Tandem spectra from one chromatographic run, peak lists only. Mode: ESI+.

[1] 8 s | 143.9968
Major, over 15% | 84.9598, 102.9703
Minor, up to 15% | 97.0076, 120.0235, 120.9808, 122.0191

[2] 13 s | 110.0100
Major, over 15% | 68.9824, 82.0139, 86.9928, 100.0243, 105.0033
Minor, up to 15% | 87.9934, 101.0250, 106.0040

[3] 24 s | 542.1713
Major, over 15% | 159.0278, 174.0385, 290.0853
Minor, up to 15% | 175.0417

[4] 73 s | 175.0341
Major, over 15% | 146.0599, 175.0340
Minor, up to 15% | 147.0636

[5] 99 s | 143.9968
Major, over 15% | 84.9597, 102.9702, 122.0192
Minor, up to 15% | 97.0075, 120.0236, 120.9807

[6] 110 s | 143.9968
Major, over 15% | 84.9598, 122.0192
Minor, up to 15% | 97.0075, 102.9702, 120.0236, 120.9808

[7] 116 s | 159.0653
Major, over 15% | 55.9348, 56.9427, 72.9373, 90.9480, 113.9635, 116.8807, 117.9595, 125.9617, 132.0810, 135.9693, 159.0659

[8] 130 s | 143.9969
Major, over 15% | 84.9597, 120.0234, 122.0191
Minor, up to 15% | 97.0076, 102.9702, 120.9808

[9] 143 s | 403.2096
Major, over 15% | 403.2092
Minor, up to 15% | 72.0810, 86.0965, 112.8638, 133.8292, 287.6862, 315.1368

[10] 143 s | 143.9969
Major, over 15% | 84.9598, 102.9702, 120.0237, 122.0192
Minor, up to 15% | 97.0075, 120.9808

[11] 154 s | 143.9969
Major, over 15% | 84.9598, 102.9701, 120.0235, 122.0192
Minor, up to 15% | 72.0812, 97.0075, 120.9813

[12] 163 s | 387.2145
Major, over 15% | 387.2118
Minor, up to 15% | 54.0367, 57.9176, 72.0813, 86.0969, 162.0753, 167.9758, 175.1911

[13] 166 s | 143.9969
Major, over 15% | 84.9598, 102.9703, 120.0234, 122.0192
Minor, up to 15% | 86.0965, 97.0074, 120.9807, 121.9661

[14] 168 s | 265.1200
Major, over 15% | 265.1215
Minor, up to 15% | 68.0933, 89.8643, 131.0494, 133.0640, 145.0647, 165.0395, 171.0800

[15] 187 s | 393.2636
Major, over 15% | 393.2639
Minor, up to 15% | 86.0964, 107.0855, 131.0856, 133.1018, 145.1009, 147.1168, 159.1172, 201.1289, 283.2081, 285.2202, 309.2192, 321.2215, 345.2436

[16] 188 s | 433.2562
Major, over 15% | 415.2443, 433.2572
Minor, up to 15% | 86.0966, 416.2450

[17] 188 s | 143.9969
Major, over 15% | 84.9598, 102.9703, 120.0236, 122.0192
Minor, up to 15% | 97.0077, 120.9809, 121.9662

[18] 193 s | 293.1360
Major, over 15% | 247.0756, 293.1359
Minor, up to 15% | 82.9239, 84.9344, 168.1022, 219.7854, 222.1317, 265.8438, 275.0706

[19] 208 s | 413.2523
Major, over 15% | 413.2489
Minor, up to 15% | 91.9100, 91.9149, 109.1017, 145.0607, 260.0243, 264.2068, 282.2766, 340.3742, 394.1102

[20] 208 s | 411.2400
Major, over 15% | 411.2347
Minor, up to 15% | 63.9104, 74.9538, 163.0724, 180.9917, 193.0844, 268.8331, 393.2256

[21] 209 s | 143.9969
Major, over 15% | 84.9598, 120.0235, 122.0192
Minor, up to 15% | 97.0073, 102.9704, 120.9808, 121.9662

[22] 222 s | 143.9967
Major, over 15% | 84.9598, 102.9702, 120.0236, 122.0192
Minor, up to 15% | 60.9581, 79.0178, 97.0077, 121.9661

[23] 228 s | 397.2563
Major, over 15% | 272.1276, 397.2564
Minor, up to 15% | 52.0422, 83.0862, 143.0710, 243.9664, 378.2066

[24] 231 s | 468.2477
Major, over 15% | 285.1581, 343.1647, 344.1727, 468.2490
Minor, up to 15% | 345.1774

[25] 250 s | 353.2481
Major, over 15% | 211.1478, 353.2497
Minor, up to 15% | 95.0855, 105.0699, 131.0852, 147.1166, 157.1009, 159.1167, 171.1171, 197.1320, 199.1485, 225.1636, 239.1788, 335.2371

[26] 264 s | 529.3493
Major, over 15% | 529.3543
Minor, up to 15% | 50.9015, 52.9719, 74.9631, 184.8982, 283.7262, 303.8800

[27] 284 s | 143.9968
Major, over 15% | 62.9293, 79.0180, 84.9598, 102.9703, 120.0234, 121.9661, 122.0191
Minor, up to 15% | 56.9652, 60.9581, 88.0234, 97.0075, 103.9554

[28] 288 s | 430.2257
Major, over 15% | 389.1981, 407.2098, 425.2206
Minor, up to 15% | 408.2151, 426.2254

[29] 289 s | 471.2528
Major, over 15% | 389.2005, 407.2102, 425.2215, 426.2236
Minor, up to 15% | 371.1915, 429.2581

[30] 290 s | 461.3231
Major, over 15% | 75.0266, 461.3266
Minor, up to 15% | 95.0856, 134.9872, 156.1372, 206.1860, 267.1314, 439.2378, 453.0157

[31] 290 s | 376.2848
Major, over 15% | 376.2878
Minor, up to 15% | 76.0401, 81.0702, 149.1338, 298.9720

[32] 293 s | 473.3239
Major, over 15% | 409.2258, 427.2365, 428.2403, 473.3239
Minor, up to 15% | 391.2167, 410.2307, 450.2539

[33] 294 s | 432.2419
Major, over 15% | 409.2261, 427.2367, 428.2406
Minor, up to 15% | 161.1332, 373.2058, 391.2191, 410.2339

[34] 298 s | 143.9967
Major, over 15% | 62.9294, 79.0181, 84.9598, 103.9554, 120.0236, 121.9662, 122.0191
Minor, up to 15% | 60.9581, 88.0232, 97.0076, 102.9703, 120.9649, 120.9810

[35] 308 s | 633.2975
Major, over 15% | 224.0590, 329.1180, 341.1227, 347.1277, 349.1435, 365.1380, 367.1545
Minor, up to 15% | 240.0539, 331.1343, 348.1302, 359.1285, 437.2607, 454.1999, 508.2120

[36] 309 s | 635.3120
Major, over 15% | 224.0594, 349.1432, 367.1538
Minor, up to 15% | 180.1020, 242.0707, 331.1320, 350.1481, 385.1442, 456.2139, 510.2259

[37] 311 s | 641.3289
Major, over 15% | 212.0648, 224.0659, 315.1673, 337.1501
Minor, up to 15% | 74.0900, 99.1076, 151.8041, 191.9215, 225.0691, 355.3083, 378.9710, 523.4818

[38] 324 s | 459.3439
Major, over 15% | 459.3447
Minor, up to 15% | 88.0882, 95.0854, 117.9957, 137.0482, 203.1674, 228.7980, 290.9276, 437.2204

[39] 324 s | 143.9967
Major, over 15% | 62.9294, 79.0180, 84.9598, 121.9661, 122.0191
Minor, up to 15% | 60.9581, 88.0233, 102.9704, 103.9558, 120.0237, 120.9651

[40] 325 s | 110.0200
Major, over 15% | 87.0041
Minor, up to 15% | 67.0545, 77.9990, 96.0093

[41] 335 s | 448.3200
Major, over 15% | 75.0265, 92.0526, 430.3133
Minor, up to 15% | 67.9177, 104.9137, 107.0854, 111.8766, 159.1162, 174.0943, 448.3219

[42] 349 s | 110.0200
Major, over 15% | 87.0041
Minor, up to 15% | 67.0545, 72.9374, 77.9989, 96.0094

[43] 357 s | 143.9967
Major, over 15% | 62.9294, 79.0180, 84.9598, 88.0232, 121.9661, 122.0193
Minor, up to 15% | 56.9652, 60.9581, 70.0128, 102.9702, 103.9553, 120.9648

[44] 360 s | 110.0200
Major, over 15% | 87.0040
Minor, up to 15% | 67.0545, 72.9372, 77.9989, 96.0093

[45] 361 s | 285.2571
Major, over 15% | 81.0700, 95.0857, 109.1014, 135.1169, 149.1326, 161.1327, 175.1481, 189.1638, 203.1796, 285.2594
Minor, up to 15% | 57.0340, 57.0703, 123.1171, 147.1168

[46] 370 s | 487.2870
Major, over 15% | 487.2875
Minor, up to 15% | 97.0656, 163.0907, 167.8507, 345.1830

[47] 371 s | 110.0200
Major, over 15% | 87.0041
Minor, up to 15% | 67.0545, 77.9989, 96.0093

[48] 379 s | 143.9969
Major, over 15% | 62.9294, 79.0180, 84.9598, 88.0232, 121.9661, 122.0193
Minor, up to 15% | 56.9652, 60.9581, 70.0128, 102.9705, 103.9555, 120.9647

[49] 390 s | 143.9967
Major, over 15% | 79.0180, 84.9597, 88.0232, 121.9661
Minor, up to 15% | 62.9295, 70.0129, 102.9703, 103.9557, 120.9647, 122.0191

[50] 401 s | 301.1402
Major, over 15% | 301.1391
Minor, up to 15% | 69.0585, 85.9368, 243.1380, 273.1602, 283.2404, 284.7546

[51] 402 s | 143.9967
Major, over 15% | 62.9294, 70.0128, 79.0180, 84.9598, 88.0232, 121.9661
Minor, up to 15% | 56.9652, 60.9581, 102.9702, 103.9554, 120.9648, 122.0190

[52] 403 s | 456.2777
Major, over 15% | 80.9480, 415.2524, 433.2631, 451.2725
Minor, up to 15% | 397.2397, 434.2664

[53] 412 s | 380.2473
Major, over 15% | 123.0440, 339.2202, 357.2314, 361.2734, 362.2765
Minor, up to 15% | 124.0469, 321.2100, 333.2800, 358.2356

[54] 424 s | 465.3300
Major, over 15% | 294.3159, 312.3243, 465.3342
Minor, up to 15% | 65.0830, 84.0808, 138.9208, 305.8881, 341.7401, 424.2132

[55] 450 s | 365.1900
Major, over 15% | 301.1460, 319.1580
Minor, up to 15% | 66.9450, 68.9598, 75.0331, 89.1256, 116.1506, 131.1062, 221.1180, 281.1188, 299.1310, 302.1495

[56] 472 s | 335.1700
Major, over 15% | 333.1524, 335.1668
Minor, up to 15% | 59.9759, 72.9372, 82.9511, 190.0611, 237.0571, 282.1247, 331.1359

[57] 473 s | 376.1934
Major, over 15% | 333.1505, 335.1666, 336.1696
Minor, up to 15% | 331.1350

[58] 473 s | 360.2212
Major, over 15% | 319.1944, 337.2048
Minor, up to 15% | 320.1976, 338.2079

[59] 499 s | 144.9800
Major, over 15% | 62.9295, 121.9662
Minor, up to 15% | 103.9556

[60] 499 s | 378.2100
Major, over 15% | 335.1666, 337.1825, 355.1935
Minor, up to 15% | 333.1520, 336.1683, 338.1845, 356.1958

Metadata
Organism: Rattus norvegicus
MS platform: Q Exactive
Method: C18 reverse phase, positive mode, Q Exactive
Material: cecum
Setting: site NY
Extract: 50% MeOH
Title: CMI - SEED - Cecum Metabolomics
